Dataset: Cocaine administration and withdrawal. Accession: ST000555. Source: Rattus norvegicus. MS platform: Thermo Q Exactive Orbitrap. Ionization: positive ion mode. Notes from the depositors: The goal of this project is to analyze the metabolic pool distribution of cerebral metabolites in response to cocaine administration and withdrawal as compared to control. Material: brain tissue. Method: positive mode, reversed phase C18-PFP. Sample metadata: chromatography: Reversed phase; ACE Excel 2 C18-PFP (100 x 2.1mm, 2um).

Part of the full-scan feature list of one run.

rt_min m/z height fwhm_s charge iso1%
5.50 697.4 3.6e4 3 - -
5.50 363.2 3.3e4 2 - -
5.50 516.4 3.1e4 4 - -
5.50 603.2 3.0e4 8 - -
5.50 655.3 3.0e4 2 - -
5.50 696.2 3.0e4 8 - -
5.50 665.4 3.0e4 8 - -
5.50 366.4 3.0e4 3 - -
5.50 493.4 2.9e4 5 - -
5.50 879.8 2.6e4 19 - -
5.50 673.5 2.6e4 10 - -
5.50 666.6 2.6e4 5 - -
5.50 627.5 2.6e4 5 - -
5.50 391.2 2.5e4 4 - -
5.50 287.4 2.5e4 8 - -
5.50 670.2 2.4e4 5 - -
5.50 150.2 2.4e4 4 - -
5.50 447.5 2.4e4 6 - -
5.50 468.3 2.3e4 9 - -
5.50 173.2 2.3e4 4 - -
5.50 364.3 2.2e4 4 - -
5.51 351.3 1.0e5 2 1 29
5.51 496.4 7.8e4 2 - -
5.51 420.3 6.7e4 3 - -
5.51 425.4 6.7e4 2 1 42
5.51 315.3 4.7e4 5 - -
5.51 497.5 4.7e4 3 - -
5.51 818.7 4.6e4 4 - -
5.51 329.3 4.5e4 4 - -
5.51 614.3 4.2e4 8 - -
5.51 314.4 4.0e4 6 - -
5.51 904.2 3.6e4 2 - -
5.51 732.5 3.6e4 7 - -
5.51 518.3 3.5e4 3 - -
5.51 385.3 3.4e4 4 - -
5.51 338.3 2.9e4 6 - -
5.51 413.5 2.9e4 6 - -
5.51 311.3 2.8e4 8 - -
5.51 334.3 2.8e4 3 - -
5.51 888.5 2.6e4 6 - -
5.51 269.0 2.5e4 4 - -
5.51 213.2 2.5e4 4 - -
5.51 906.5 2.4e4 3 - -
5.51 512.6 2.3e4 6 - -
5.51 477.2 2.2e4 11 - -
5.52 292.2 4.3e4 2 - -
5.52 336.3 4.2e4 2 - -
5.52 894.6 4.2e4 4 - -
5.52 454.3 3.3e4 3 - -
5.52 624.4 3.3e4 5 - -
5.52 297.4 3.2e4 3 - -
5.52 309.3 3.1e4 7 - -
5.52 384.4 2.7e4 3 - -
5.52 653.3 2.7e4 3 - -
5.52 626.9 2.6e4 3 - -
5.52 703.8 2.4e4 4 - -
5.52 476.3 2.3e4 5 - -
5.52 385.6 2.6e4 3 - -
5.52 253.2 2.4e4 5 - -
5.53 379.4 7.5e4 3 - -
5.53 778.8 6.3e4 3 - -
5.53 330.1 5.8e4 4 - -
5.53 680.3 5.0e4 3 - -
5.53 777.7 4.9e4 2 - -
5.53 661.6 4.4e4 6 - -
5.53 380.3 4.3e4 3 - -
5.54 300.4 7.3e4 4 - -
5.54 200.2 4.5e4 24 - -
5.54 735.0 3.2e4 3 - -
5.54 754.0 2.8e4 4 - -
5.54 685.3 2.4e4 5 - -
5.54 389.3 2.4e4 4 - -
5.54 318.3 6.9e4 2 - -
5.54 544.4 6.4e4 3 - -
5.54 359.2 6.3e4 3 - -
5.54 641.3 6.2e4 3 - -
5.54 583.6 3.0e4 5 - -
5.54 270.4 2.9e4 3 - -
5.54 959.1 2.4e4 4 - -
5.55 597.3 9.5e4 4 1 34
5.55 355.2 8.9e4 2 1 36
5.55 479.7 8.7e4 5 - -
5.55 317.3 8.6e4 3 - -
5.55 677.9 7.8e4 3 - -
5.55 316.2 6.9e4 3 - -
5.55 639.1 5.2e4 3 - -
5.55 615.5 5.2e4 3 - -
5.55 319.5 4.6e4 4 - -
5.55 635.5 4.3e4 2 - -
5.55 482.5 3.1e4 2 - -
5.55 411.2 3.0e4 7 - -
5.55 622.3 2.9e4 10 - -
5.55 430.3 2.6e4 11 - -
5.55 591.1 2.3e4 2 - -
5.56 730.6 7.4e4 1 1 57
5.56 638.3 4.5e4 7 - -
5.56 679.3 4.2e4 4 - -
5.56 659.6 2.4e4 3 - -
5.56 918.7 2.2e4 7 - -
5.56 422.2 1.0e5 2 1 43
5.56 313.2 3.4e4 10 - -
5.56 694.3 2.6e4 4 - -
5.56 405.4 2.4e4 4 - -
5.56 406.5 2.2e4 2 - -
5.57 335.3 8.9e4 3 - -
5.57 427.4 7.1e4 3 - -
5.57 297.2 5.7e4 2 1 27
5.57 903.8 5.7e4 2 - -
5.57 611.4 4.4e4 15 - -
5.57 656.3 4.4e4 10 - -
5.57 205.2 4.1e4 23 - -
5.57 428.3 3.5e4 4 - -
5.57 616.9 3.5e4 3 - -
5.57 514.3 3.4e4 9 - -
5.57 688.7 2.6e4 6 - -
5.57 706.9 2.6e4 4 - -
5.58 279.2 5.7e4 2 - -
5.58 295.3 2.7e4 10 - -
5.58 104.3 5.2e4 4 - -
5.58 257.0 4.1e4 5 - -
5.58 271.3 3.6e4 3 - -
5.58 387.3 2.6e4 5 - -
5.59 456.4 6.7e4 3 - -
5.59 472.3 2.3e4 14 - -
5.59 561.1 2.2e4 5 - -
5.60 449.6 3.9e4 5 - -
5.60 714.4 3.7e4 17 - -
5.60 461.4 3.0e4 8 - -
5.60 268.6 2.4e4 7 - -
5.61 256.5 6.6e4 3 - -
5.61 895.5 3.7e4 25 - -
5.61 457.4 3.5e4 3 - -
5.61 345.0 8.8e4 3 - -
5.61 398.2 7.3e4 3 - -
5.61 403.4 5.4e4 4 1 33
5.61 464.6 4.9e4 4 1 43
5.61 639.6 3.5e4 5 - -
5.61 340.4 3.4e4 2 - -
5.61 490.3 3.3e4 6 - -
5.61 695.6 2.9e4 6 - -
5.61 804.7 2.9e4 6 - -
5.61 899.7 2.8e4 8 - -
5.61 752.5 2.7e4 3 - -
5.61 897.5 2.7e4 7 - -
5.61 893.2 2.5e4 3 - -
5.61 873.7 2.5e4 9 1 70
5.61 741.5 2.4e4 3 - -
5.61 489.4 2.4e4 12 - -
5.61 536.0 2.3e4 6 - -
5.62 565.3 8.8e4 2 1 44
5.62 887.5 4.4e4 6 - -
5.62 882.0 4.3e4 5 - -
5.62 552.9 4.1e4 2 - -
5.62 906.1 4.0e4 10 1 49
5.62 735.6 3.4e4 4 - -
5.62 645.4 3.0e4 14 - -
5.62 552.4 2.9e4 4 - -
5.62 636.6 2.7e4 4 - -
5.62 885.4 2.5e4 8 - -
5.62 569.4 2.4e4 5 - -
5.63 96.2 9.0e4 5 - -
5.63 344.2 8.4e4 3 - -
5.63 879.8 7.9e4 6 - -
5.63 547.4 6.6e4 2 - -
5.63 780.5 5.4e4 4 1 62
5.63 567.3 5.2e4 4 1 48
5.63 890.2 5.2e4 3 1 69
5.63 904.2 4.5e4 4 - -
5.63 691.3 4.4e4 9 - -
5.63 561.9 4.3e4 2 - -
5.63 593.2 4.1e4 5 - -
5.63 702.8 3.7e4 5 - -
5.63 383.4 3.2e4 3 - -
5.63 589.4 3.0e4 7 - -
5.63 801.4 2.9e4 2 - -
5.63 738.2 2.8e4 7 - -
5.63 560.7 2.7e4 5 - -
5.63 850.9 2.6e4 7 - -
5.63 509.4 2.6e4 7 - -
5.63 460.4 2.5e4 4 - -
5.63 936.4 2.4e4 7 1 90
5.63 658.4 2.4e4 3 - -
5.63 463.5 2.3e4 3 - -
5.63 368.4 2.3e4 6 - -
5.63 862.7 2.2e4 9 - -
5.63 878.9 8.0e4 2 - -
5.63 342.3 6.8e4 3 - -
5.63 687.6 5.1e4 4 - -
5.63 336.5 4.9e4 3 - -
5.63 341.1 4.2e4 5 - -
5.63 707.8 3.8e4 5 - -
5.63 255.2 3.8e4 4 - -
5.63 924.1 3.4e4 2 - -
5.63 432.4 3.1e4 6 - -
5.63 653.6 3.1e4 8 - -
5.63 864.8 3.0e4 5 - -
5.63 304.3 2.9e4 6 - -
5.63 863.8 2.7e4 9 - -
5.63 592.4 2.7e4 8 - -
5.63 689.4 2.6e4 4 - -
5.63 995.8 2.6e4 6 - -
5.63 948.5 2.6e4 6 - -
5.63 748.5 2.4e4 5 - -
5.63 765.4 2.3e4 5 - -
5.63 831.1 2.2e4 3 - -
5.63 773.6 2.2e4 9 - -
5.63 699.8 2.2e4 7 - -
5.64 717.4 6.5e4 6 - -
5.64 698.0 6.0e4 9 - -
5.64 708.4 5.4e4 5 1 70
5.64 282.5 5.3e4 9 - -
5.64 710.2 4.4e4 4 1 55
5.64 713.3 4.0e4 3 - -
5.64 900.8 3.5e4 6 1 64
5.64 479.3 3.5e4 7 - -
5.64 766.2 3.5e4 4 - -
5.64 653.3 3.4e4 3 - -
5.64 364.4 3.2e4 9 - -
5.64 537.5 3.2e4 6 - -
5.64 931.4 3.1e4 3 - -
5.64 757.7 3.1e4 6 - -
5.64 910.4 3.0e4 8 1 85
5.64 943.8 2.7e4 4 - -
5.64 753.6 2.5e4 3 - -
5.64 941.5 2.4e4 4 - -
5.64 521.2 2.2e4 4 - -
5.64 742.6 2.2e4 7 - -
5.64 898.5 2.2e4 4 - -
5.65 682.7 6.4e4 2 - -
5.65 160.4 3.9e4 12 - -
5.65 217.2 3.2e4 19 - -
5.65 657.3 3.2e4 7 - -
5.65 881.0 3.0e4 4 - -
5.65 694.2 2.8e4 2 - -
5.65 762.5 2.2e4 5 - -
5.65 361.2 9.6e4 2 1 34
5.65 586.2 3.1e4 7 - -
5.65 654.3 3.1e4 16 - -
5.65 578.2 2.7e4 8 - -
5.65 727.8 2.5e4 5 - -
5.65 636.1 2.4e4 2 - -
5.65 761.6 2.3e4 12 - -
5.65 695.3 2.2e4 5 - -
5.66 699.1 3.7e4 8 - -
5.66 647.6 2.8e4 9 - -
5.66 433.2 2.7e4 17 - -
5.66 503.9 2.6e4 7 - -
5.66 540.3 2.5e4 10 - -
5.66 865.8 2.4e4 3 - -
5.66 625.5 2.3e4 8 - -
5.67 614.1 5.9e4 7 - -
5.67 632.3 3.8e4 4 - -
5.67 693.1 3.5e4 3 - -
5.67 449.6 3.2e4 2 - -
5.67 471.4 2.9e4 11 - -
5.67 491.2 2.7e4 5 - -
5.67 706.5 2.7e4 6 - -
5.67 718.4 2.7e4 11 - -
5.67 754.6 2.6e4 8 - -
5.67 679.3 2.6e4 4 - -
5.67 424.3 2.5e4 3 - -
5.67 510.4 2.4e4 4 - -
5.67 644.4 2.3e4 3 - -
5.67 972.7 2.2e4 3 - -
5.67 151.2 2.2e4 22 - -
5.67 716.3 8.2e4 11 - -
5.67 614.5 6.5e4 6 - -
5.67 504.6 2.5e4 5 - -
5.67 760.5 2.5e4 13 - -
5.67 629.3 2.4e4 12 - -
5.67 429.4 2.4e4 6 - -
5.67 623.4 2.2e4 10 - -
5.68 339.3 9.5e4 3 - -
5.68 736.9 7.6e4 2 - -
5.68 613.6 6.1e4 13 - -
5.68 615.1 5.6e4 5 - -
5.68 366.3 5.3e4 4 - -
5.68 664.7 5.3e4 5 - -
5.68 281.2 5.1e4 3 - -
5.68 619.7 4.6e4 8 - -
5.68 691.6 4.4e4 2 - -
5.68 632.6 4.0e4 5 - -
5.68 692.4 3.9e4 4 - -
5.68 709.7 3.6e4 3 - -
5.68 693.7 3.6e4 3 - -
5.68 656.1 3.5e4 3 - -
5.68 877.7 3.4e4 4 - -
5.68 791.6 3.4e4 3 - -
5.68 797.6 3.2e4 4 - -
5.68 605.2 3.2e4 4 - -
5.68 299.2 3.2e4 7 - -
5.68 745.5 3.1e4 5 1 65
5.68 724.2 3.1e4 3 - -
5.68 725.3 3.0e4 5 - -
5.68 942.5 2.9e4 6 - -
5.68 810.5 2.9e4 6 1 59
5.68 408.3 2.9e4 5 - -
5.68 681.4 2.8e4 9 - -
5.68 669.9 2.7e4 2 - -
5.68 478.9 2.7e4 6 - -
5.68 765.7 2.6e4 6 - -
5.68 445.3 2.6e4 11 - -
5.68 584.5 2.6e4 4 - -
5.68 778.5 2.5e4 4 - -
5.68 475.6 2.5e4 3 - -
5.68 368.4 2.5e4 7 - -
5.68 707.5 2.4e4 5 - -
5.68 974.7 2.4e4 3 1 85
5.68 715.7 2.3e4 5 - -
5.68 996.8 2.3e4 10 - -
5.68 701.6 2.3e4 8 - -
5.68 928.6 2.3e4 7 1 77
5.68 249.2 2.3e4 13 - -
5.68 967.8 2.2e4 5 - -
5.68 646.6 2.2e4 13 - -
5.69 616.2 9.6e4 3 1 61
5.69 298.2 7.4e4 3 - -
5.69 354.4 6.9e4 2 - -
5.69 303.3 6.8e4 3 - -
5.69 758.5 3.5e4 10 - -
5.69 886.6 3.4e4 18 - -
5.69 720.6 3.1e4 4 - -
5.69 715.1 2.8e4 6 - -
5.69 453.4 2.5e4 9 - -
5.69 529.6 2.4e4 10 - -
5.69 370.3 2.4e4 3 - -
5.69 902.8 2.3e4 3 - -
5.70 387.3 4.8e4 3 - -
5.70 697.6 4.2e4 3 - -
5.70 655.2 3.9e4 7 - -
5.70 619.3 3.8e4 8 - -
5.70 798.5 3.6e4 6 - -
5.70 365.3 3.4e4 4 - -
5.70 719.5 3.1e4 11 - -
5.70 824.7 2.7e4 9 - -
5.70 457.4 2.7e4 14 - -
5.70 636.4 2.7e4 11 - -
5.70 541.2 2.6e4 5 - -
5.70 350.3 2.6e4 5 - -
5.70 669.1 7.1e4 6 - -
5.70 114.2 5.7e4 22 - -
5.70 663.4 5.3e4 10 - -
5.70 367.4 5.1e4 4 - -
5.70 389.2 4.8e4 5 - -
5.70 698.5 4.5e4 3 - -
5.70 338.3 3.6e4 4 - -
5.70 640.6 3.5e4 3 - -
5.70 538.6 3.2e4 4 - -
5.70 521.6 3.1e4 12 - -
5.70 476.8 3.1e4 4 - -
5.70 918.1 2.7e4 3 - -
5.70 767.5 2.7e4 7 - -
5.70 390.2 2.6e4 13 - -
5.70 635.6 2.4e4 8 - -
5.70 919.5 2.4e4 12 - -
5.71 689.9 6.3e4 8 - -
5.71 809.4 4.7e4 4 - -
5.71 820.5 3.4e4 12 1 49
5.71 490.6 3.1e4 3 - -
5.72 808.7 3.5e4 7 - -
5.73 721.3 7.0e4 2 1 73
5.73 797.9 5.4e4 4 - -
5.73 361.2 5.1e4 4 - -
5.73 381.4 4.8e4 6 - -
5.73 308.3 4.3e4 4 - -
5.73 383.4 3.1e4 5 - -
5.74 288.4 3.8e4 21 - -
5.74 268.5 2.9e4 9 - -
5.75 324.2 7.7e4 2 - -
5.75 283.2 3.1e4 10 - -
5.75 307.3 2.8e4 4 - -
5.76 315.1 8.7e4 3 - -
5.76 329.4 6.3e4 2 - -
5.76 363.3 6.2e4 2 - -
5.76 334.2 3.7e4 3 - -
5.76 202.0 3.3e4 15 - -
5.76 905.9 3.3e4 10 - -
5.76 610.4 6.4e4 21 - -
5.76 868.4 4.9e4 16 - -
5.76 191.2 3.6e4 22 - -
5.76 274.3 2.6e4 10 - -
5.76 220.1 2.3e4 9 - -
5.77 332.1 5.3e4 4 - -
5.78 918.4 2.4e4 9 - -
5.79 547.4 2.5e4 5 - -
5.79 819.5 5.8e4 16 - -
5.79 894.5 5.2e4 21 - -
5.79 664.2 4.9e4 4 - -
5.79 698.2 4.7e4 9 - -
5.79 310.3 3.7e4 4 - -
5.79 461.4 3.4e4 3 - -
5.79 879.3 2.7e4 2 - -
5.79 465.0 2.4e4 3 - -
5.79 621.6 2.4e4 3 - -
5.79 883.8 2.2e4 8 - -
5.80 632.2 7.5e4 5 - -
5.80 640.2 6.4e4 8 - -
5.80 408.5 6.2e4 4 - -
5.80 633.3 6.1e4 7 - -
5.80 374.9 6.0e4 2 - -
